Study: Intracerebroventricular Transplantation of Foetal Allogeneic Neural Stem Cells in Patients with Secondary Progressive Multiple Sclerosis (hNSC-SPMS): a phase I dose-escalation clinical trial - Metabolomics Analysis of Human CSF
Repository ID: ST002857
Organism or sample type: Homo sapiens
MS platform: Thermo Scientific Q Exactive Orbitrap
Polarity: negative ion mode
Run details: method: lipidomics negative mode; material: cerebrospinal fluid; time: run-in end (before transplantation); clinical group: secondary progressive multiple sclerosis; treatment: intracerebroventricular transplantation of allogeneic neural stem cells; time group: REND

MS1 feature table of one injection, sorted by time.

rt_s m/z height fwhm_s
31 545.0146 1.5e4 2
31 171.0192 1.3e4 48
31 225.0617 9.0e4 9
31 150.9878 7.2e4 7
31 209.0667 5.2e4 10
31 366.0338 3.4e4 14
31 310.9313 2.7e4 5
31 326.9265 2.6e4 6
31 247.0313 2.2e4 6
31 320.9274 1.8e4 4
31 307.9317 1.5e4 5
31 515.0220 1.4e4 5
31 255.1716 1.3e4 35
31 245.1507 1.3e4 35
31 286.9343 1.3e4 28
31 328.9284 1.2e4 2
31 194.1293 1.2e4 4
32 305.0310 4.7e4 5
32 433.0194 3.3e4 16
32 231.1249 3.1e4 42
32 242.0378 3.0e4 8
32 212.1037 3.0e4 43
32 243.0357 2.1e4 9
32 308.9304 1.8e4 4
32 178.9720 1.2e4 20
32 265.1672 1.1e4 6
32 168.9985 1.1e4 17
32 217.0980 1.1e4 33
32 265.1309 9.7e3 6
33 140.0706 7.2e4 45
33 284.0302 3.2e4 33
33 226.1195 1.9e4 39
33 323.9265 1.9e4 5
33 235.1449 1.8e4 38
33 168.0402 1.7e4 5
33 244.1203 1.6e4 35
33 249.1246 1.4e4 34
33 304.9326 1.2e4 2
33 146.0813 1.1e4 38
33 167.0898 1.0e4 10
33 236.1402 7.5e4 65
33 167.0817 6.6e4 65
33 206.0930 4.4e4 46
33 166.0977 4.1e4 56
33 155.0816 3.9e4 59
33 182.0928 3.6e4 46
33 260.1407 3.0e4 55
33 170.0814 2.2e4 59
33 136.0505 1.8e4 52
33 170.0927 1.4e4 52
33 227.0219 1.2e4 16
33 142.0863 1.2e4 36
33 165.0772 1.1e4 4
33 157.0610 1.1e4 2
33 131.0814 1.0e4 3
33 195.1134 6.0e4 121
33 193.0977 4.9e4 110
33 219.1135 2.5e4 56
33 144.0655 1.8e4 55
33 305.1622 1.4e4 33
34 181.0351 3.1e4 14
34 235.1088 1.2e4 33
34 282.9953 1.2e4 7
34 272.1408 1.1e4 12
34 351.0163 2.7e4 24
35 230.1299 8.9e3 2
35 405.0241 1.2e4 5
35 269.0132 4.1e4 82
35 182.1179 9.1e3 6
35 253.1196 8.6e3 8
36 285.0264 3.5e4 32
36 222.0883 1.0e4 13
36 130.0399 3.4e4 56
36 186.0666 1.1e4 11
36 218.1045 1.1e4 28
36 156.0769 9.7e3 7
36 143.0815 8.3e3 4
37 144.0557 2.1e4 44
37 431.1236 1.3e4 14
37 288.1468 1.3e4 7
37 294.1463 1.2e4 4
37 246.1359 1.1e4 7
37 178.0868 1.0e4 3
37 142.0400 8.1e3 4
38 237.1357 1.9e4 41
38 187.1081 1.1e4 8
38 228.1141 1.0e4 21
38 247.1451 9.7e3 5
38 194.0817 9.6e3 3
38 226.1559 9.3e3 5
38 595.1012 1.2e4 9
38 229.1190 9.2e3 4
39 276.1356 1.1e4 29
39 186.0776 8.3e3 6
39 204.9399 2.0e4 43
39 218.0932 2.0e4 43
39 245.1406 1.4e4 36
39 242.1045 1.3e4 20
40 169.0610 1.8e4 52
40 176.0921 1.3e4 43
40 244.1554 9.3e3 3
40 524.1357 7.9e3 3
40 294.1826 1.3e4 32
40 179.0706 1.0e4 7
40 230.1299 9.1e3 5
41 192.0772 2.8e4 41
41 257.2398 1.3e4 33
41 262.1200 1.2e4 27
41 209.1041 9.2e3 7
41 203.0933 4.1e4 45
41 277.1561 9.7e3 4
41 226.1084 9.7e3 10
41 320.1982 8.4e3 3
42 291.1467 1.2e4 24
42 298.1774 9.7e3 7
42 157.0511 2.1e4 39
42 224.1037 1.5e4 37
42 214.1084 9.7e3 19
42 137.0346 9.6e3 17
42 256.1303 8.6e3 4
42 200.1733 8.1e3 6
42 159.1017 7.3e3 7
42 168.1134 1.9e4 42
42 160.0970 1.0e4 6
42 173.0924 9.8e3 10
42 206.9420 9.3e3 9
42 166.9742 9.1e3 7
42 281.1873 7.7e3 5
43 197.0927 3.4e4 53
43 746.1383 9.8e3 7
43 183.1020 9.6e3 18
43 169.0862 9.4e3 8
43 233.1405 1.2e4 30
43 146.0237 1.0e4 5
43 134.0600 9.9e3 5
43 154.1057 9.3e3 8
43 158.0714 1.5e4 51
43 296.1618 1.2e4 34
43 151.0696 1.1e4 11
43 138.0743 9.8e3 13
43 303.1466 9.1e3 4
43 229.1191 9.0e3 9
43 226.1559 8.8e3 2
44 198.9049 2.0e4 42
44 134.0349 1.7e4 39
44 304.1671 1.1e4 7
44 212.0931 1.0e4 8
44 194.0817 9.3e3 18
44 208.0974 8.3e3 3
44 156.8939 8.8e4 42
44 131.0353 1.1e4 18
44 187.0618 9.1e3 5
44 299.1514 8.8e3 9
45 202.1080 1.2e4 36
45 142.0499 1.0e4 2
45 182.1179 9.8e3 8
45 160.0871 1.2e4 37
45 288.1468 1.1e4 5
45 285.1359 9.8e3 11
46 448.0371 9.5e3 4
46 232.1202 1.2e4 18
46 221.0665 1.1e4 13
47 179.1182 1.0e4 14
47 252.1718 7.0e3 3
47 164.8946 5.8e4 48
47 129.0545 7.0e3 5
47 150.0663 1.1e5 47
47 164.0821 9.9e4 45
47 153.1024 9.4e4 43
47 207.1134 6.0e4 64
47 158.8922 5.3e4 52
47 210.1244 3.9e4 56
47 191.0932 3.3e4 53
47 193.1089 2.6e4 44
47 238.1197 1.9e4 38
47 219.0885 1.3e4 28
47 161.0823 1.3e4 28
47 184.1166 1.2e4 19
47 320.1981 1.1e4 15
47 160.0970 1.1e4 10
47 186.0776 1.1e4 10
47 276.1468 9.7e3 8
47 265.1309 8.8e3 20
48 190.0979 7.4e4 75
48 125.0708 2.6e4 42
48 203.9042 1.5e4 35
48 426.0225 1.4e4 32
48 246.1356 1.2e4 4
48 142.0400 8.9e3 20
48 303.1466 8.3e3 4
48 161.8932 5.7e4 41
48 185.0824 1.5e4 38
48 242.1398 1.2e4 11
48 186.0666 1.0e4 14
48 167.0897 1.0e4 5
48 210.0880 8.8e3 11
48 230.0934 8.5e3 9
49 159.8929 9.5e4 51
49 224.0318 5.6e4 2
49 367.0292 8.8e3 7
49 203.0821 7.8e3 6
49 171.0668 2.7e4 44
49 298.1775 8.5e3 9
50 258.1359 1.3e4 29
50 168.9985 1.1e4 7
50 237.0439 1.0e4 5
50 189.0664 9.9e3 7
50 277.1561 8.7e3 3
50 524.1359 7.7e3 2
50 160.8918 1.0e5 41
50 152.9672 1.7e4 7
50 143.0815 1.1e4 20
50 138.0743 1.0e4 14
50 190.0616 9.4e3 9
50 172.0872 9.2e3 9
50 231.1138 8.1e3 5
50 140.0818 1.5e4 52
50 270.1360 1.2e4 33
50 221.0929 1.1e4 25
50 182.1009 8.5e3 8
50 251.1151 8.2e3 7
51 165.0660 4.2e4 63
51 294.1463 1.1e4 24
51 279.1465 1.1e4 25
51 191.1013 9.7e3 17
51 301.0603 9.0e3 3
51 213.0778 7.6e3 3
51 149.0710 8.7e4 51
51 163.0868 8.1e4 66
51 191.0820 4.0e4 58
51 174.0665 3.3e4 44
51 201.9038 2.1e4 55
51 179.1012 1.7e4 50
51 307.1780 1.0e4 10
51 194.1294 9.7e3 20
51 257.1407 9.5e3 17
51 226.1559 9.4e3 12
51 237.1438 8.4e3 7
51 249.1439 7.9e3 3
52 137.0709 1.1e5 46
52 138.0661 1.5e4 35
52 134.0712 1.2e4 31
52 272.1408 1.0e4 7
52 200.0929 9.3e3 5
52 253.8662 8.0e3 10
52 242.1510 7.9e3 4
52 177.0771 3.9e4 18
52 154.0976 2.7e4 55
52 171.0767 1.2e4 42
52 244.1092 1.1e4 30
52 222.0882 1.1e4 6
52 288.1469 9.8e3 4
52 128.0341 8.2e3 17
52 127.0865 3.9e4 44
52 134.0600 9.5e3 9
53 227.0936 1.1e4 28
53 209.1041 1.0e4 8
53 133.0507 6.6e3 3
53 498.0935 9.9e3 11
53 319.1777 9.8e3 7
53 277.1310 9.1e3 3
53 254.8651 8.7e3 4
53 256.1303 8.0e3 7
54 211.1336 9.8e3 8
54 242.8729 9.6e3 3
54 303.1829 9.1e3 14
54 164.0901 8.9e3 8
54 129.0545 7.7e3 3
54 187.0975 1.0e4 32
54 177.0855 9.6e3 6
54 324.1932 8.8e3 8
54 133.0760 7.8e3 17
54 270.2523 7.6e3 5
54 149.0598 1.0e4 14
54 158.0352 7.3e3 6
55 293.1762 1.2e4 5
55 282.1826 1.0e4 30
55 257.1759 9.5e3 10
55 142.0499 9.2e3 7
55 255.1250 8.6e3 8
55 202.1444 7.8e3 4
55 524.1353 7.6e3 2
55 204.9035 3.2e4 43
55 299.1514 8.7e3 6
55 242.0559 6.6e3 3
56 431.1236 1.2e4 14
56 237.0439 8.5e3 4
57 179.0706 9.5e3 13
57 209.1040 7.6e3 5
57 197.1178 7.3e3 5
57 250.8671 9.1e3 2
58 337.2363 9.8e3 5
58 226.0288 8.4e3 8
58 186.0775 6.8e3 4
58 234.8720 1.4e4 23
58 195.1385 9.8e3 5
58 247.1452 8.8e3 4
58 372.0662 9.1e3 3
58 671.0994 9.0e3 9
59 177.1025 3.4e4 94
59 241.0631 1.0e4 12
59 318.9954 9.6e3 5
59 242.8729 8.5e3 6
59 207.0771 8.1e3 5
59 400.9985 8.1e3 4
59 233.1546 7.2e3 6
59 130.0862 6.9e3 4
60 310.1776 1.1e4 35
60 244.1554 1.1e4 6
60 229.1190 1.0e4 9
60 196.1166 8.1e3 3
60 158.0352 6.7e3 2
60 206.9421 7.6e3 7
60 223.1337 1.1e4 4
60 308.1983 9.5e3 8
61 375.0247 9.1e3 4
61 301.1443 8.8e3 8
61 262.1200 8.0e3 3
61 198.0880 6.6e3 4
61 229.1443 7.6e3 3
61 303.1829 7.2e3 2
62 240.1354 1.6e4 38
62 134.0600 9.4e3 4
62 270.2522 8.4e3 4
62 285.1360 6.8e3 4
62 377.0582 1.9e4 7
62 232.1201 8.8e3 8
62 237.1608 6.5e3 4
62 275.1145 2.3e4 30
62 357.0143 1.1e4 9
62 183.1383 9.0e3 3
62 137.0345 8.6e3 5
62 225.1857 8.4e3 15
62 160.9346 7.8e3 3
63 265.1309 8.2e3 2
63 299.1515 8.2e3 3
63 148.0870 6.0e3 3
63 288.1820 9.0e3 6
63 191.1013 8.7e3 4
64 227.0934 1.0e4 2
64 215.1399 8.5e3 7
64 194.0817 7.2e3 4
64 198.0772 7.1e3 6
64 263.1404 1.0e4 19
64 237.9924 9.7e3 4
64 232.1553 7.9e3 6
64 293.1622 7.8e3 3
65 300.0439 1.2e4 2
65 183.1021 1.0e4 6
65 194.9812 1.0e4 8
65 200.1287 1.3e4 32
65 128.0341 1.0e4 9
65 168.0018 9.3e3 3
65 197.1177 8.6e3 4
66 143.0452 6.8e4 43
66 211.1084 5.5e4 109
66 240.8706 3.2e4 24
66 270.1463 3.0e4 42
66 186.0662 1.1e4 7
66 157.1224 9.3e4 54
66 394.9461 3.3e4 7
66 199.1083 2.3e4 26
66 400.9982 1.7e4 2
66 179.1181 1.5e4 12
66 159.1016 1.2e4 7
66 138.0742 1.1e4 12
66 169.1226 9.6e3 4
66 189.0664 9.5e3 7
67 161.8931 4.9e4 19
67 397.9450 3.8e4 3
67 238.1558 2.5e4 54
67 399.9450 2.4e4 6
67 178.0615 2.2e4 43
67 156.1020 2.2e4 3
67 159.0555 2.1e4 5
67 194.1177 1.9e4 21
67 671.0996 1.8e4 5
67 187.1081 1.7e4 15
67 403.0533 1.6e4 7
67 320.1982 1.2e4 7
67 151.0867 6.6e4 55
67 179.0818 4.6e4 56
67 264.9521 3.6e4 44
67 152.0707 3.1e4 113
67 175.0869 2.8e4 65
67 132.0443 2.2e4 47
67 396.9437 2.1e4 3
67 279.1717 2.0e4 9
67 259.1195 2.0e4 3
67 200.0823 1.9e4 46
67 214.1890 1.7e4 3
67 236.8703 1.7e4 5
67 321.0624 8.9e4 4
67 153.1022 8.8e4 3
67 238.6716 6.3e4 7
67 222.9358 5.6e4 5
67 400.9446 4.6e4 7
67 206.9961 3.9e4 3
67 215.0094 3.8e4 47
67 224.3783 2.9e4 7
